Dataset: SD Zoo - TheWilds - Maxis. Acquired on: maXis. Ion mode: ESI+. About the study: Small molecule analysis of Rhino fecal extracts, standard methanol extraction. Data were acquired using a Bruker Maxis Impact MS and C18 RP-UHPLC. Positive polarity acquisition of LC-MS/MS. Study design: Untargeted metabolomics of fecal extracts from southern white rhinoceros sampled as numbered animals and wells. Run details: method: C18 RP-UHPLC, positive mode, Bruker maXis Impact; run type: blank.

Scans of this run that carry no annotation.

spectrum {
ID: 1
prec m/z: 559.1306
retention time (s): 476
M/Z  rel. int.
123.044  7
137.057  10
191.026  6
193.086  5
195.102  6
197.076  8
251.121  6
273.114  4
295.155  7
297.129  4
301.220  4
381.197  5
501.392  4
556.270  5
557.305  8
559.126  100
}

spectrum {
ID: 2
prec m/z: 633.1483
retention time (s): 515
M/Z  rel. int.
123.042  11
137.057  11
165.052  6
181.081  5
195.097  6
197.080  10
209.078  8
255.121  6
265.107  4
269.134  6
293.137  5
313.157  6
325.163  5
329.160  13
353.189  6
371.203  6
631.330  7
633.149  100
}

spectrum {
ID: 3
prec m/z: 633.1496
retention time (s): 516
M/Z  rel. int.
123.041  20
137.062  9
181.084  13
183.064  11
197.079  15
209.080  16
211.095  12
223.095  8
225.109  9
226.956  7
237.111  15
255.123  13
325.163  8
329.156  19
357.066  12
413.215  8
631.310  7
633.146  100
}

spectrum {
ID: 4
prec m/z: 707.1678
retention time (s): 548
M/Z  rel. int.
123.042  9
137.056  7
179.068  7
181.083  9
195.100  10
211.092  6
223.094  6
237.113  7
255.119  13
283.115  8
295.144  8
311.151  11
329.157  10
349.194  7
385.182  7
403.192  6
705.394  9
707.166  100
}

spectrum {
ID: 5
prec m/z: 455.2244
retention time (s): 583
M/Z  rel. int.
121.063  35
123.042  100
137.056  32
139.074  23
165.053  26
179.106  18
181.084  38
193.084  21
195.099  24
197.077  23
209.079  39
237.110  25
251.088  21
251.122  23
255.119  29
265.107  20
295.154  18
325.159  18
}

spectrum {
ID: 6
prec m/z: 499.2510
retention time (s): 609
M/Z  rel. int.
121.063  26
123.041  100
137.057  34
177.087  29
179.068  29
179.103  31
181.084  85
193.083  30
195.097  40
197.078  46
209.079  36
223.094  28
235.131  37
237.110  59
255.119  47
295.151  36
309.171  32
499.250  33
}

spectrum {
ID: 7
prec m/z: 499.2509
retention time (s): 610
M/Z  rel. int.
123.042  100
137.058  40
177.089  22
179.101  24
181.083  84
193.083  36
195.100  55
197.079  34
209.079  45
223.094  30
235.131  42
237.110  52
251.126  31
255.120  57
295.150  39
309.168  30
497.267  22
499.251  28
}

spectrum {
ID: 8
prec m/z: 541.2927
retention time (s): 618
M/Z  rel. int.
123.041  100
137.057  35
181.083  56
183.064  35
195.099  68
197.078  30
209.078  49
221.115  23
223.091  29
235.130  24
237.109  46
253.139  28
255.119  28
267.121  33
295.150  28
329.159  23
539.280  37
541.292  31
}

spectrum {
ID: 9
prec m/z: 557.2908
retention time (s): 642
M/Z  rel. int.
121.063  33
123.042  94
137.056  38
179.067  32
181.084  100
193.083  31
195.098  59
197.080  44
209.078  47
223.094  39
237.109  65
239.126  35
255.120  60
295.154  40
311.146  31
313.162  31
555.275  40
557.290  40
}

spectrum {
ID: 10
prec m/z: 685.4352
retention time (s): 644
M/Z  rel. int.
123.041  7
137.057  4
181.085  4
183.063  2
195.098  3
197.078  4
209.079  2
237.108  3
239.088  2
253.102  3
255.122  4
313.161  3
325.162  2
329.157  6
369.188  4
381.185  2
385.181  3
685.435  100
}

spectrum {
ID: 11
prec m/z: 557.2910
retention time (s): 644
M/Z  rel. int.
123.041  84
137.057  51
158.963  33
179.068  29
179.104  30
181.084  100
195.098  37
197.079  42
209.077  32
223.095  27
237.111  37
251.125  32
253.141  36
255.120  44
269.134  34
295.149  43
311.144  38
557.293  28
}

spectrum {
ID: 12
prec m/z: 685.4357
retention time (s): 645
M/Z  rel. int.
123.042  4
137.057  4
181.083  3
183.061  2
195.098  2
209.077  2
221.111  1
223.093  2
237.109  3
253.105  1
255.121  3
323.146  2
327.142  2
329.159  4
369.189  3
381.187  2
385.186  2
685.435  100
}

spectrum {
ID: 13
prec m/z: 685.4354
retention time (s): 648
M/Z  rel. int.
123.042  2
137.057  1
181.083  1
193.084  1
197.077  1
211.095  1
223.093  1
237.110  1
253.105  1
255.121  1
269.134  1
313.157  1
329.158  2
341.160  1
369.188  1
381.188  1
385.184  1
685.434  100
}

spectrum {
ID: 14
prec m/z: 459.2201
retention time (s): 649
M/Z  rel. int.
123.042  100
137.057  85
138.064  26
139.072  19
179.068  17
181.084  70
183.062  71
193.085  19
195.099  29
197.078  60
211.092  16
237.108  20
251.123  17
255.120  73
269.135  66
311.142  16
329.156  38
457.238  26
}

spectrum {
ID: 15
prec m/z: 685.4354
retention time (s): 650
M/Z  rel. int.
123.041  1
137.056  1
181.084  1
195.099  1
197.078  1
209.077  1
223.094  1
255.120  1
267.121  1
295.153  1
311.142  1
323.145  1
329.158  2
341.155  1
369.188  1
381.189  1
385.183  1
685.436  100
}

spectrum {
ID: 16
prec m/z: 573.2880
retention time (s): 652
M/Z  rel. int.
123.041  100
137.056  33
181.083  84
183.065  21
193.085  27
195.099  48
197.078  33
209.079  30
223.092  21
237.108  32
253.106  28
253.142  20
255.121  53
269.134  23
311.148  22
313.162  21
329.158  53
573.292  24
}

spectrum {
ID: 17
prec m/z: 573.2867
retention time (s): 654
M/Z  rel. int.
123.042  100
137.058  34
177.091  25
181.084  81
183.061  23
193.082  25
195.098  58
197.079  43
209.079  23
237.111  56
239.127  32
253.144  28
255.120  63
295.152  34
313.162  30
329.155  61
571.295  28
573.295  32
}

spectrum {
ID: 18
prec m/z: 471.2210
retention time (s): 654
M/Z  rel. int.
123.041  100
137.057  23
181.083  51
183.062  18
193.081  32
197.078  35
207.100  29
209.078  53
211.091  23
221.110  19
223.093  31
237.110  27
255.120  28
267.120  28
281.137  16
341.158  17
469.238  34
469.315  16
}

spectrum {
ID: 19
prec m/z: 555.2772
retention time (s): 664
M/Z  rel. int.
123.042  100
137.057  25
158.962  24
181.084  72
193.083  30
195.099  27
197.078  42
209.080  34
223.092  38
235.129  28
237.108  44
251.127  25
253.105  32
255.118  42
295.151  35
311.147  24
552.632  38
553.291  24
}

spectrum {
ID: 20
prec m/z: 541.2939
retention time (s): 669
M/Z  rel. int.
123.041  100
137.057  31
179.068  36
181.083  76
193.085  45
195.100  46
197.075  35
209.079  44
223.095  53
235.132  40
237.111  65
239.125  28
282.278  41
283.281  67
295.152  41
353.188  29
539.286  31
541.292  36
}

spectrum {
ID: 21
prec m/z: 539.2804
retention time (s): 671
M/Z  rel. int.
123.042  46
137.057  16
181.082  36
195.099  23
197.079  15
209.077  16
221.114  15
223.094  14
235.130  17
237.107  19
251.125  14
281.293  27
282.278  100
283.285  22
295.150  29
299.304  20
537.266  18
537.306  13
}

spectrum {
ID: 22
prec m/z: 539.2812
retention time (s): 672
M/Z  rel. int.
123.041  35
137.057  14
181.083  26
195.098  11
209.078  14
221.114  11
223.093  15
237.110  14
255.121  14
267.120  13
277.140  12
281.295  12
282.280  100
283.283  15
293.173  15
295.153  20
299.305  20
539.283  20
}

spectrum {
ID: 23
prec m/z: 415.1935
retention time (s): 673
M/Z  rel. int.
123.041  81
132.986  13
137.057  18
138.063  15
163.071  13
165.052  18
179.102  14
181.083  30
183.065  25
195.097  24
197.078  25
209.079  100
223.094  22
251.088  14
253.141  18
255.121  48
413.212  19
415.195  23
}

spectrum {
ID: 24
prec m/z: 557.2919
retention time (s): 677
M/Z  rel. int.
123.042  100
137.058  32
179.067  32
181.084  83
195.099  41
197.078  68
209.079  39
235.132  37
237.111  56
251.127  34
255.120  40
267.120  29
295.152  34
311.147  37
313.165  34
427.232  34
555.279  36
557.292  37
}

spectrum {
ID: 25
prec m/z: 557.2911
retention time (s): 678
M/Z  rel. int.
123.042  100
179.070  22
181.084  72
183.063  28
195.098  38
197.077  50
209.079  35
235.129  33
237.108  47
239.126  27
255.121  25
295.152  37
309.164  23
311.148  23
313.161  24
329.158  31
555.278  25
557.294  40
}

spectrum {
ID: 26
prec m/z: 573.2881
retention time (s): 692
M/Z  rel. int.
123.044  86
137.057  43
181.083  100
183.064  36
193.083  27
195.100  44
197.079  59
223.092  32
237.112  50
251.126  32
253.140  35
255.119  74
269.135  27
295.151  32
311.146  33
313.163  41
329.154  50
571.303  29
}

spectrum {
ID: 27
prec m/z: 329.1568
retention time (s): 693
M/Z  rel. int.
121.063  23
123.041  54
125.021  18
137.057  19
165.052  32
181.082  47
183.062  73
184.064  8
195.101  10
197.080  66
198.083  9
221.077  11
225.075  8
237.109  13
255.120  100
256.126  10
327.173  12
329.155  30
}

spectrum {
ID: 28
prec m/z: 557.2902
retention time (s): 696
M/Z  rel. int.
121.063  32
123.042  100
137.057  54
181.083  97
183.062  24
195.100  57
197.078  41
209.079  26
221.115  24
223.095  26
237.111  43
251.128  31
255.119  51
295.147  39
311.146  29
313.162  30
555.276  35
557.292  36
}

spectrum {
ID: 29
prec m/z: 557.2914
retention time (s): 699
M/Z  rel. int.
121.062  27
123.042  79
137.057  40
177.088  29
181.083  100
193.083  28
195.100  61
197.078  30
223.095  37
235.130  40
237.111  41
239.126  30
253.140  30
255.120  46
295.151  63
309.168  27
311.147  26
557.290  34
}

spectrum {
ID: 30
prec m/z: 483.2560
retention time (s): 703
M/Z  rel. int.
123.041  100
137.057  51
177.089  39
179.068  46
181.084  75
193.082  35
195.099  42
197.080  37
209.079  57
223.094  69
235.131  54
237.110  71
253.139  38
255.120  48
293.135  40
295.151  63
353.191  35
483.256  50
}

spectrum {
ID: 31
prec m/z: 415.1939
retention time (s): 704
M/Z  rel. int.
123.042  100
137.056  32
138.066  18
139.070  11
179.068  27
181.083  22
183.064  12
197.079  26
209.077  44
211.093  20
223.094  27
224.096  11
255.120  56
267.123  14
281.134  21
283.117  12
413.217  17
413.322  15
}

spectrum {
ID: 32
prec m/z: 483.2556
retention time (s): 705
M/Z  rel. int.
123.042  100
137.058  53
163.073  30
165.051  28
181.083  68
183.061  35
193.084  40
195.099  58
197.080  34
209.078  49
223.092  40
235.132  38
237.111  52
255.122  38
295.150  40
351.179  29
481.235  34
483.258  38
}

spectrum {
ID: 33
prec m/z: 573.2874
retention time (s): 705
M/Z  rel. int.
123.042  100
137.056  56
181.085  62
183.062  28
195.099  31
197.078  44
211.093  23
223.093  39
237.111  39
253.104  25
253.142  26
255.121  56
267.119  23
269.134  24
295.151  30
311.141  26
313.161  23
329.158  55
}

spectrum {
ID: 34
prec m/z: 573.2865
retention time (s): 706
M/Z  rel. int.
123.042  100
137.057  53
139.072  27
181.084  96
193.083  28
195.098  48
197.077  67
209.077  28
223.096  35
237.109  40
253.138  32
255.120  61
295.151  36
309.167  28
311.148  37
313.161  36
329.156  70
573.291  27
}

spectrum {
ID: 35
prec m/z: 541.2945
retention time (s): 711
M/Z  rel. int.
123.042  100
137.058  40
177.089  38
179.067  33
181.082  60
195.100  40
197.076  31
209.079  46
223.094  43
235.129  36
237.110  44
279.118  31
295.151  56
351.178  34
353.192  36
539.278  28
539.319  27
541.295  38
}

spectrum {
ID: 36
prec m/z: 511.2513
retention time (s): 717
M/Z  rel. int.
123.042  100
137.059  36
181.084  63
193.083  28
195.099  29
197.080  58
209.081  45
223.095  29
237.109  31
239.089  28
249.112  33
256.264  31
267.121  41
269.137  27
283.266  35
295.151  26
311.145  31
325.160  29
}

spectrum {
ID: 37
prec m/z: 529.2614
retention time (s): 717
M/Z  rel. int.
123.042  100
137.056  50
158.964  20
179.067  21
181.084  43
183.061  19
193.083  34
195.099  34
197.078  43
209.079  52
211.093  23
223.094  21
235.132  23
237.110  21
255.120  42
267.120  31
269.135  35
527.250  20
}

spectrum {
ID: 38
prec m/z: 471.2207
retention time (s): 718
M/Z  rel. int.
121.063  22
123.041  100
137.057  42
163.075  21
181.084  41
183.061  26
193.083  33
195.098  33
197.078  35
207.099  21
209.078  46
223.095  31
237.109  27
255.119  33
267.121  29
281.136  37
341.153  22
469.234  22
}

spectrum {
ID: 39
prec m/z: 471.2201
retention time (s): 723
M/Z  rel. int.
123.042  100
137.059  25
181.083  71
193.086  31
195.098  27
197.078  31
207.100  20
209.078  59
211.094  25
221.112  25
223.093  42
237.109  29
255.121  28
267.119  29
281.135  32
341.157  21
469.243  28
469.321  22
}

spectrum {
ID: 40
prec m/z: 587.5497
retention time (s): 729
M/Z  rel. int.
123.041  8
137.058  5
158.965  5
181.083  11
184.890  3
191.033  4
195.099  5
197.078  5
200.951  5
209.080  3
216.921  5
226.951  5
253.106  3
255.119  5
269.133  4
329.158  5
585.317  3
587.547  100
}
